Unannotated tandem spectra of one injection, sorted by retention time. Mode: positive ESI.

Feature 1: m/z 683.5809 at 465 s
(353.2892,100%)
(354.2866,25%)
(643.5901,13%)
(355.2798,12%)
(429.0878,11%)
(137.0076,11%)
(171.0165,10%)
(121.0140,10%)
(239.0993,9%)
(371.1077,7%)

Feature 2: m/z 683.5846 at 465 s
(353.2843,100%)
(354.2885,52%)
(137.0077,23%)
(643.5995,22%)
(171.0122,19%)
(225.0398,15%)
(355.0731,13%)
(522.9173,10%)
(360.0316,9%)
(367.1709,9%)

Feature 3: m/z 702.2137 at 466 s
(299.0640,100%)
(371.1047,69%)
(643.5986,60%)
(225.0437,59%)
(359.0292,55%)
(223.0631,46%)
(373.0922,43%)
(429.0876,42%)
(355.0676,40%)
(297.0832,34%)

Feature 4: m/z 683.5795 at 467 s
(353.2833,100%)
(171.0152,24%)
(155.0183,22%)
(153.0045,18%)
(137.0092,18%)
(643.5861,15%)
(429.1027,15%)
(368.2808,14%)
(644.5845,13%)
(223.0594,13%)

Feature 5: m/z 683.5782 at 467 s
(353.2874,100%)
(354.2902,29%)
(153.0010,20%)
(643.5898,18%)
(118.9981,11%)
(133.0828,11%)
(359.0338,10%)
(429.0949,9%)
(196.0774,9%)
(155.0183,9%)

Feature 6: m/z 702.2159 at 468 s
(371.1034,100%)
(355.0691,70%)
(299.0630,51%)
(225.0395,47%)
(300.0621,30%)
(643.5986,30%)
(207.0336,28%)
(167.0543,25%)
(268.9787,23%)
(281.0498,23%)

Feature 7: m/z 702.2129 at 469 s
(371.1023,100%)
(225.0442,47%)
(429.0893,46%)
(445.1258,44%)
(299.0636,42%)
(355.0797,41%)
(283.0344,40%)
(372.0986,36%)
(285.0086,34%)
(357.0706,27%)

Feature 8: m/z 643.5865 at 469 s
(643.5913,100%)
(153.0045,47%)
(137.0083,45%)
(121.0136,43%)
(171.0116,30%)
(155.0204,28%)
(641.2705,22%)
(400.2581,21%)
(391.3199,20%)
(407.3106,18%)

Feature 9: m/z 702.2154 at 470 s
(355.0703,100%)
(371.1053,79%)
(285.0116,73%)
(225.0404,71%)
(299.0620,67%)
(223.0627,49%)
(643.5818,43%)
(171.0122,32%)
(429.0813,31%)
(445.1148,29%)

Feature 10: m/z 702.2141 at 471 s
(371.1045,100%)
(285.0098,75%)
(299.0615,71%)
(225.0437,69%)
(373.0964,58%)
(643.5892,52%)
(355.0709,50%)
(372.1035,47%)
(223.0670,45%)
(429.0903,41%)

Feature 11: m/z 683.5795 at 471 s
(353.2860,100%)
(643.5882,28%)
(153.0027,26%)
(171.0143,24%)
(354.2812,21%)
(137.0067,14%)
(121.0150,13%)
(284.0230,11%)
(359.2840,11%)
(391.3012,10%)

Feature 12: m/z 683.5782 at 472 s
(353.2862,100%)
(354.2934,20%)
(171.0137,15%)
(137.0090,14%)
(355.0724,13%)
(643.5840,12%)
(121.0135,11%)
(368.2852,9%)
(354.2637,8%)
(359.0325,7%)

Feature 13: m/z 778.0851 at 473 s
(693.9914,100%)
(605.5494,70%)
(371.1052,67%)
(225.0429,67%)
(167.0599,60%)
(429.0901,52%)
(355.0724,48%)
(445.1070,45%)
(299.0534,45%)
(266.9955,35%)

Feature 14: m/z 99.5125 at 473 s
(97.0095,100%)
(88.0031,30%)
(98.0075,21%)
(89.0022,15%)
(78.9997,10%)
(83.9968,10%)
(87.0370,6%)
(92.9462,4%)
(83.0850,4%)
(89.9993,4%)

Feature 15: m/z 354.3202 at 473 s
(331.3054,100%)
(131.0905,36%)
(147.0869,29%)
(313.2912,28%)
(75.0257,25%)
(349.3191,19%)
(77.0046,19%)
(332.3189,17%)
(131.0659,15%)
(268.9794,15%)

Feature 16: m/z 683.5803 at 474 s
(353.2869,100%)
(643.5854,23%)
(354.2930,22%)
(429.0845,14%)
(391.3090,13%)
(225.0429,12%)
(371.1045,10%)
(644.5829,10%)
(355.0685,10%)
(99.0424,10%)

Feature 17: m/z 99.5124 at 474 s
(97.0091,100%)
(88.0047,52%)
(98.0065,49%)
(89.0030,22%)
(78.9972,17%)
(92.9998,9%)
(90.0059,8%)
(94.0266,7%)
(82.0639,6%)
(80.9436,6%)

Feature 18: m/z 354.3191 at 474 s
(331.3025,100%)
(332.2997,47%)
(313.2933,47%)
(95.0152,32%)
(314.3035,25%)
(118.0725,22%)
(93.0362,20%)
(133.0931,19%)
(167.1093,19%)
(99.0624,18%)

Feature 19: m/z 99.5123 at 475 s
(97.0098,100%)
(88.0049,34%)
(98.0080,20%)
(89.0036,15%)
(78.9998,11%)
(97.0454,7%)
(84.9952,6%)
(76.9327,4%)
(79.9945,4%)
(89.0453,2%)

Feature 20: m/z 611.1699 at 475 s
(355.0715,100%)
(285.0104,80%)
(225.0437,79%)
(371.1063,52%)
(299.0613,45%)
(356.0720,45%)
(609.3609,33%)
(429.0888,32%)
(359.0284,30%)
(357.0726,24%)

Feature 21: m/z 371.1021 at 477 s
(355.0710,100%)
(331.3047,90%)
(285.0109,66%)
(91.0574,38%)
(268.9775,30%)
(349.3080,27%)
(313.2935,25%)
(248.9880,23%)
(286.0100,22%)
(77.0065,22%)

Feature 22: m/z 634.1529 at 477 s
(634.1491,100%)
(225.0425,45%)
(357.0685,40%)
(227.0423,31%)
(356.0742,31%)
(374.0967,30%)
(226.0450,29%)
(301.0620,24%)
(300.0616,24%)
(448.1130,22%)

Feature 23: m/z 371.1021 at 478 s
(285.0106,100%)
(331.3034,92%)
(355.0668,78%)
(266.9992,54%)
(91.0562,47%)
(357.0690,39%)
(95.0140,28%)
(77.0069,25%)
(268.9793,25%)
(117.0710,22%)

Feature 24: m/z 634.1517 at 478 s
(634.1522,100%)
(374.0997,47%)
(225.0434,44%)
(357.0699,37%)
(356.0725,32%)
(226.0444,31%)
(358.0694,30%)
(373.1007,29%)
(300.0636,26%)
(227.0422,26%)

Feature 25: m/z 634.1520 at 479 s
(634.1530,100%)
(358.0688,51%)
(357.0668,47%)
(373.0983,37%)
(225.0450,33%)
(300.0620,29%)
(268.9978,29%)
(223.0651,28%)
(287.0105,26%)
(224.0631,25%)

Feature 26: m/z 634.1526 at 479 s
(634.1503,100%)
(358.0680,56%)
(374.0988,56%)
(227.0403,51%)
(373.0984,48%)
(357.0739,42%)
(225.0610,35%)
(207.0331,32%)
(372.1011,27%)
(225.0445,26%)

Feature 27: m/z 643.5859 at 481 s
(643.5884,100%)
(171.0145,37%)
(392.2990,24%)
(157.0233,19%)
(155.0130,15%)
(173.0154,15%)
(153.0049,15%)
(137.0057,14%)
(641.3345,13%)
(140.0207,11%)

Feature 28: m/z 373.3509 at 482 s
(331.3032,100%)
(95.0170,35%)
(332.3038,23%)
(77.0050,17%)
(313.2909,17%)
(117.0729,14%)
(350.3189,12%)
(349.3273,10%)
(96.0147,8%)
(107.0796,7%)

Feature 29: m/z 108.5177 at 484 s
(106.0141,100%)
(88.0042,41%)
(97.0088,27%)
(98.0148,25%)
(87.0041,24%)
(93.9521,10%)
(80.0564,8%)

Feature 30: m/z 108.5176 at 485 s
(97.0105,100%)
(88.0047,96%)
(79.0000,94%)
(81.0341,85%)
(81.0672,83%)
(90.8991,67%)
(75.9426,62%)
(89.0007,56%)
(106.0127,25%)

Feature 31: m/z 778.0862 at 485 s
(693.9955,100%)
(371.1026,77%)
(736.0431,50%)
(299.0667,47%)
(355.0725,43%)
(207.0346,34%)
(429.0854,29%)
(225.0397,28%)
(167.0513,24%)
(694.9856,21%)

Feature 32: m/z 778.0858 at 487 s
(693.9897,100%)
(371.1094,55%)
(355.0763,42%)
(223.0643,37%)
(736.0308,31%)
(372.1099,29%)
(299.0641,28%)
(429.0889,27%)
(445.1220,25%)
(243.9420,23%)

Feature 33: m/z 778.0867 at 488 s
(693.9858,100%)
(223.0634,38%)
(299.0684,30%)
(356.0707,27%)
(371.0980,24%)
(355.0819,22%)
(429.0857,21%)
(285.0093,17%)
(694.9879,17%)
(432.0809,14%)

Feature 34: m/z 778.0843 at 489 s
(693.9890,100%)
(225.0405,49%)
(371.1017,42%)
(285.0175,34%)
(355.0740,31%)
(429.0894,29%)
(736.0359,26%)
(299.0642,22%)
(191.0003,19%)
(694.9917,19%)

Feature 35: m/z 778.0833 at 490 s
(693.9897,100%)
(225.0430,85%)
(355.0676,75%)
(371.1012,72%)
(299.0634,58%)
(268.9809,39%)
(373.0911,38%)
(223.0672,32%)
(605.5505,29%)
(736.0307,27%)

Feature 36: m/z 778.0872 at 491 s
(371.1039,100%)
(693.9927,96%)
(225.0458,64%)
(355.0774,63%)
(736.0367,49%)
(429.0887,42%)
(695.9903,31%)
(372.0975,29%)
(299.0571,28%)
(281.0471,26%)

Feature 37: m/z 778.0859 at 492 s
(693.9958,100%)
(297.0833,43%)
(285.0101,37%)
(736.0422,37%)
(355.0799,35%)
(225.0433,31%)
(223.0671,28%)
(356.0699,28%)
(371.0973,27%)
(372.1075,25%)

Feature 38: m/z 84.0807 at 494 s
(84.0444,100%)
(84.0811,55%)

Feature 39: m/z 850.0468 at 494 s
(807.9994,100%)
(371.1006,13%)
(850.0452,11%)
(809.0087,10%)
(563.9709,6%)
(228.9086,5%)
(299.0561,5%)
(262.8398,4%)
(675.9924,4%)
(693.9810,4%)

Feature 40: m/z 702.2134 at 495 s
(371.1071,100%)
(359.0277,71%)
(223.0642,70%)
(429.0854,59%)
(297.0845,48%)
(372.0938,44%)
(355.0724,44%)
(285.0079,40%)
(447.1279,40%)
(357.0707,39%)

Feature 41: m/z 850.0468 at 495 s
(808.0007,100%)
(808.9966,18%)
(355.0724,15%)
(429.0937,12%)
(245.9329,11%)
(299.0615,11%)
(675.9827,10%)
(247.9348,10%)
(246.9252,10%)
(356.0645,9%)

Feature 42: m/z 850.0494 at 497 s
(807.9976,100%)
(809.0062,23%)
(675.9783,12%)
(810.0016,7%)
(583.9847,6%)
(355.0713,6%)
(245.9361,6%)
(210.9203,5%)
(372.1046,5%)
(225.0464,4%)

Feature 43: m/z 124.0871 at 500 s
(124.0870,100%)
(105.9533,4%)

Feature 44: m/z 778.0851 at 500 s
(693.9932,100%)
(371.1004,42%)
(355.0701,37%)
(694.9952,36%)
(299.0635,35%)
(359.0332,34%)
(445.1195,28%)
(429.0859,25%)
(372.0980,24%)
(297.0876,19%)

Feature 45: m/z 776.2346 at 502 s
(693.9933,100%)
(355.0712,52%)
(223.0667,40%)
(371.1017,38%)
(429.0938,33%)
(736.0349,30%)
(299.0601,29%)
(372.1105,25%)
(445.1189,24%)
(359.0325,21%)

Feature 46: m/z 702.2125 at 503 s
(371.1013,100%)
(355.0660,78%)
(299.0637,59%)
(225.0436,54%)
(223.0636,52%)
(285.0125,51%)
(429.0921,48%)
(445.1223,41%)
(266.9995,36%)
(300.0708,36%)

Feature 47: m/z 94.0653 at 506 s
(94.0644,100%)
(77.0387,19%)
(75.9435,6%)

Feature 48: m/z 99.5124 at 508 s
(97.0094,100%)
(88.0043,74%)
(78.9980,20%)
(98.0049,17%)
(82.0639,13%)
(84.9448,10%)
(86.9413,7%)
(89.0027,7%)

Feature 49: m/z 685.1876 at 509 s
(225.0448,100%)
(355.0688,98%)
(429.0915,85%)
(359.0268,60%)
(285.0138,57%)
(371.0997,56%)
(299.0626,54%)
(360.0310,47%)
(223.0655,45%)
(430.0927,39%)

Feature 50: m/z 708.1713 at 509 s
(708.1662,100%)
(357.0696,59%)
(225.0429,42%)
(300.0644,38%)
(299.0645,35%)
(373.1013,31%)
(301.0601,29%)
(223.0641,29%)
(372.0991,25%)
(285.0146,24%)

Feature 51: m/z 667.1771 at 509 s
(359.0266,100%)
(429.0908,81%)
(91.0578,57%)
(355.0707,55%)
(149.0472,49%)
(430.0973,41%)
(225.0410,41%)
(300.0612,30%)
(356.0781,26%)
(167.0591,22%)

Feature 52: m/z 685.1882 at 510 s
(429.0911,100%)
(371.1051,96%)
(223.0642,91%)
(355.0716,83%)
(359.0272,66%)
(225.0446,61%)
(285.0096,51%)
(167.0571,50%)
(268.9786,43%)
(299.0655,37%)

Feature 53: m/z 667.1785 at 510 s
(359.0282,100%)
(429.0891,97%)
(149.0455,58%)
(355.0670,49%)
(430.0938,35%)
(225.0441,35%)
(431.0943,28%)
(360.0269,25%)
(91.0569,21%)
(361.0285,20%)

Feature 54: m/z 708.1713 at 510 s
(708.1708,100%)
(373.1007,45%)
(372.1047,31%)
(225.0426,28%)
(299.0627,26%)
(357.0703,23%)
(300.0636,20%)
(285.0083,19%)
(223.0649,18%)
(227.0385,18%)

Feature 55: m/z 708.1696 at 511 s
(708.1694,100%)
(225.0434,48%)
(227.0398,31%)
(373.0985,27%)
(355.0692,25%)
(287.0064,25%)
(356.0732,24%)
(285.0132,23%)
(226.0466,23%)
(299.0632,22%)

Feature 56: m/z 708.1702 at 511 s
(708.1710,100%)
(225.0455,78%)
(299.0695,37%)
(373.1013,30%)
(227.0427,29%)
(300.0611,28%)
(287.0105,28%)
(285.0154,28%)
(223.0664,27%)
(431.0830,25%)

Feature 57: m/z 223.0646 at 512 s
(223.0658,100%)
(190.9843,67%)
(164.1112,50%)
(147.1180,47%)
(81.0726,46%)
(161.9714,46%)
(155.9822,45%)
(163.9710,45%)
(102.9498,44%)
(153.0693,41%)

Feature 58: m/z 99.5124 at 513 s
(98.0076,100%)
(97.0088,82%)
(88.0033,70%)
(88.9980,21%)
(80.0017,13%)
(78.9989,11%)

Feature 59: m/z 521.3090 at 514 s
(521.3106,100%)
(477.3964,12%)
(235.0013,8%)
(175.0384,7%)
(113.0588,7%)
(149.0461,7%)
(290.8316,6%)
(337.3416,6%)
(274.1095,6%)
(137.0942,6%)

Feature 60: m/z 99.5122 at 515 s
(97.0105,100%)
(89.0018,43%)
(98.0062,15%)
(88.0041,6%)
(83.9953,5%)

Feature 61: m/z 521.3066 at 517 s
(521.3056,100%)
(83.0858,19%)
(471.3939,19%)
(87.0939,16%)
(153.0557,16%)
(156.0820,15%)
(220.9762,15%)
(208.9079,14%)
(257.9398,14%)
(272.0332,14%)

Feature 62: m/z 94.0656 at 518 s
(94.0659,100%)
(75.9233,17%)

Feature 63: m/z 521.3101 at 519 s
(521.3096,100%)
(190.9012,21%)
(225.0467,21%)
(231.1252,19%)
(233.0439,17%)
(409.1543,17%)
(351.1137,15%)
(106.0718,14%)
(311.1384,14%)
(203.0274,13%)

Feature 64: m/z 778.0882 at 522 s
(693.9927,100%)
(736.0375,36%)
(225.0439,33%)
(371.1106,26%)
(299.0638,26%)
(429.0890,23%)
(223.0667,21%)
(243.9398,21%)
(266.9980,21%)
(207.0305,20%)

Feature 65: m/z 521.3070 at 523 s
(521.3079,100%)
(300.0623,25%)
(353.1677,21%)
(139.1140,18%)
(132.9853,17%)
(112.0124,15%)
(123.0823,15%)
(211.0910,15%)
(315.1365,15%)
(427.0781,15%)

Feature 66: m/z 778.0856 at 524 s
(693.9901,100%)
(371.0980,35%)
(223.0661,34%)
(225.0430,27%)
(736.0328,21%)
(285.0097,20%)
(299.0616,19%)
(297.0870,17%)
(355.0663,16%)
(226.0432,13%)

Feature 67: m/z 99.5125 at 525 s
(88.0038,100%)
(97.0089,63%)
(98.0063,40%)
(89.0039,16%)
(89.9494,13%)
(96.9119,13%)
(80.9722,12%)
(84.9908,11%)
(82.0627,7%)

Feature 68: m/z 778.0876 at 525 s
(693.9901,100%)
(355.0717,41%)
(299.0640,35%)
(561.9815,28%)
(736.0414,27%)
(285.0100,27%)
(225.0431,25%)
(371.1079,19%)
(429.0950,18%)
(449.9539,16%)

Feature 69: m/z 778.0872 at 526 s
(693.9913,100%)
(299.0664,36%)
(355.0731,35%)
(371.1022,33%)
(285.0108,19%)
(429.0840,18%)
(359.0343,17%)
(267.0067,17%)
(225.0442,16%)
(561.9655,16%)

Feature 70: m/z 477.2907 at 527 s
(477.2845,100%)
(365.1697,98%)
(309.1074,47%)
(253.0434,43%)
(310.1114,38%)
(366.1739,26%)
(461.2770,25%)
(147.1204,24%)
(383.1790,20%)
(91.0547,17%)

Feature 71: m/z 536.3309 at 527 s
(421.2325,100%)
(365.1664,93%)
(253.0456,64%)
(309.1044,23%)
(366.1748,21%)
(254.0491,20%)
(147.1189,20%)
(153.0730,14%)
(271.0593,14%)
(439.2301,12%)

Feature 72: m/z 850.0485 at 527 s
(807.9936,100%)
(371.1089,36%)
(285.0121,34%)
(355.0691,26%)
(223.0641,25%)
(808.9933,25%)
(850.0423,24%)
(225.0492,19%)
(429.0918,18%)
(266.9973,18%)

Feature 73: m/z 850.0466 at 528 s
(808.0009,100%)
(371.1111,22%)
(359.0308,21%)
(355.0703,18%)
(225.0419,17%)
(809.0078,16%)
(299.0624,15%)
(445.1252,12%)
(299.9291,12%)
(248.9169,11%)

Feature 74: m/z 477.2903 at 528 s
(365.1766,100%)
(477.2844,94%)
(253.0427,30%)
(147.1233,26%)
(109.0671,18%)
(258.8589,17%)
(152.9996,16%)
(255.1385,16%)
(166.0974,15%)
(384.1750,14%)

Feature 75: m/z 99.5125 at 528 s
(97.0093,100%)
(98.0067,33%)
(88.0055,30%)
(78.9988,22%)
(89.0019,10%)
(82.9340,7%)
(80.9429,6%)

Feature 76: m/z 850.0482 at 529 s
(808.0038,100%)
(371.1032,24%)
(809.0125,19%)
(355.0670,15%)
(372.1066,14%)
(285.0113,13%)
(223.0640,12%)
(850.0410,12%)
(373.1042,9%)
(675.9897,9%)

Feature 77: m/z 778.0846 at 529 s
(693.9917,100%)
(371.1034,54%)
(299.0598,48%)
(285.0120,31%)
(355.0685,24%)
(445.1221,20%)
(356.0697,19%)
(223.0680,18%)
(225.0447,17%)
(736.0439,15%)

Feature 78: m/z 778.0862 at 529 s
(693.9960,100%)
(299.0630,46%)
(225.0440,43%)
(371.1012,41%)
(372.1035,30%)
(281.0485,29%)
(285.0081,29%)
(223.0650,28%)
(355.0730,28%)
(694.9878,23%)

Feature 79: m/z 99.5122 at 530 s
(88.0033,100%)
(97.0077,62%)
(98.0078,49%)
(78.9998,38%)
(93.0044,18%)
(80.0444,18%)
(80.9402,16%)

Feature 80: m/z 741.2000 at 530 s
(299.0625,100%)
(551.5046,66%)
(225.0421,53%)
(281.0486,37%)
(195.0032,35%)
(359.0327,30%)
(429.0865,30%)
(149.0431,29%)
(565.5231,28%)
(81.0690,28%)

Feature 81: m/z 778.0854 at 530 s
(693.9918,100%)
(299.0648,45%)
(371.1022,32%)
(355.0718,28%)
(225.0427,25%)
(736.0439,24%)
(359.0283,18%)
(167.0576,17%)
(285.0217,17%)
(207.0328,16%)

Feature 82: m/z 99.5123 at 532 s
(97.0093,100%)
(98.0078,49%)
(88.0035,44%)
(82.0641,18%)
(79.0001,14%)
(88.0638,12%)

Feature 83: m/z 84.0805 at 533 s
(84.0429,100%)
(84.0790,23%)
(83.0567,18%)

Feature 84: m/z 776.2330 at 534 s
(693.9960,100%)
(371.1032,72%)
(355.0706,43%)
(299.0612,36%)
(223.0639,31%)
(372.0980,22%)
(373.0963,22%)
(736.0392,21%)
(445.1249,20%)
(429.0977,19%)

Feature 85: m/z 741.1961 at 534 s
(299.0609,100%)
(239.0967,37%)
(551.5141,25%)
(167.0529,23%)
(281.0499,17%)
(415.0403,16%)
(195.0127,15%)
(359.0319,15%)
(565.5173,15%)
(300.0609,15%)

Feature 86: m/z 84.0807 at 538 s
(84.0835,100%)
(76.3842,49%)

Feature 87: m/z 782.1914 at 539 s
(782.1843,100%)
(225.0424,80%)
(693.9980,63%)
(285.0150,55%)
(299.0697,51%)
(373.1015,51%)
(227.0427,50%)
(357.0683,46%)
(287.0150,43%)
(301.0581,40%)

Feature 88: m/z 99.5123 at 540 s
(97.0087,100%)
(88.9999,20%)
(87.0065,20%)
(87.9972,20%)

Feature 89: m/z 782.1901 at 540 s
(782.1914,100%)
(225.0441,67%)
(299.0645,61%)
(357.0729,58%)
(301.0624,57%)
(371.1036,55%)
(373.0951,55%)
(356.0720,45%)
(266.9986,41%)
(300.0629,41%)

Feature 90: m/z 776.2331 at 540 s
(371.1037,100%)
(299.0638,67%)
(355.0720,57%)
(225.0439,46%)
(372.1042,38%)
(223.0659,37%)
(445.1235,36%)
(429.0912,32%)
(285.0112,29%)
(297.0848,24%)

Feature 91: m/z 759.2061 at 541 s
(299.0596,100%)
(429.0928,46%)
(300.0663,43%)
(221.0852,42%)
(355.0711,39%)
(91.0570,38%)
(147.0664,35%)
(359.0298,34%)
(226.0424,33%)
(167.0530,31%)

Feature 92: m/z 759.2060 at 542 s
(299.0660,100%)
(225.0432,75%)
(371.1039,55%)
(355.0708,51%)
(149.0442,50%)
(223.0646,50%)
(359.0315,49%)
(167.0543,43%)
(281.0583,37%)
(301.0598,37%)

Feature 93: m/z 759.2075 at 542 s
(299.0635,100%)
(167.0572,34%)
(266.9987,33%)
(429.0843,33%)
(371.1049,33%)
(300.0610,28%)
(149.0479,27%)
(355.0725,26%)
(223.0622,24%)
(415.0428,24%)

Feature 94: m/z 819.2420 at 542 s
(225.0466,100%)
(371.1048,66%)
(299.0632,54%)
(281.0516,52%)
(167.0577,50%)
(266.9991,45%)
(356.0755,45%)
(147.0693,38%)
(357.0672,32%)
(429.0911,32%)

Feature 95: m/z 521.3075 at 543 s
(521.3102,100%)
(299.0649,32%)
(300.0592,27%)
(223.0560,19%)
(176.1192,17%)
(359.0319,16%)
(190.9020,15%)
(431.2443,14%)
(225.0554,13%)
(340.8475,13%)

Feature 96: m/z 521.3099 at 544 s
(521.3099,100%)
(299.0645,27%)
(190.9013,19%)
(223.0684,13%)
(278.9331,13%)
(148.9933,12%)
(223.0301,12%)
(284.0314,12%)
(101.0599,11%)
(226.0425,11%)

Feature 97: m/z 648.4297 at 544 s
(648.4314,100%)
(121.1097,31%)
(89.0599,30%)
(211.0882,23%)
(95.0483,21%)
(404.2107,21%)
(238.0031,21%)
(175.0910,20%)
(122.0675,20%)
(190.9019,20%)

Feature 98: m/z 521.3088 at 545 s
(521.3108,100%)
(190.9019,21%)
(301.0573,17%)
(223.0638,15%)
(488.9554,10%)
(224.0725,10%)
(270.3266,9%)
(361.2062,9%)
(295.1536,8%)
(292.8375,8%)

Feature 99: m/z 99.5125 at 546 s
(97.0099,100%)
(88.0027,63%)
(96.0099,22%)
(89.0029,21%)
(78.9797,19%)
(96.9931,18%)
(82.0674,17%)
(78.9969,16%)

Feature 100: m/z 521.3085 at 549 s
(521.3073,100%)
(223.0634,15%)
(300.0741,14%)
(191.0054,13%)
(149.0419,10%)
(150.0436,10%)
(461.3204,10%)
(220.1270,8%)
(486.6724,8%)
(243.0877,8%)

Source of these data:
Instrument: maXis
Study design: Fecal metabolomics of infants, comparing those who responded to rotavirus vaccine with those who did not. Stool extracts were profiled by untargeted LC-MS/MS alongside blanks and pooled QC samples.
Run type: blank
Project: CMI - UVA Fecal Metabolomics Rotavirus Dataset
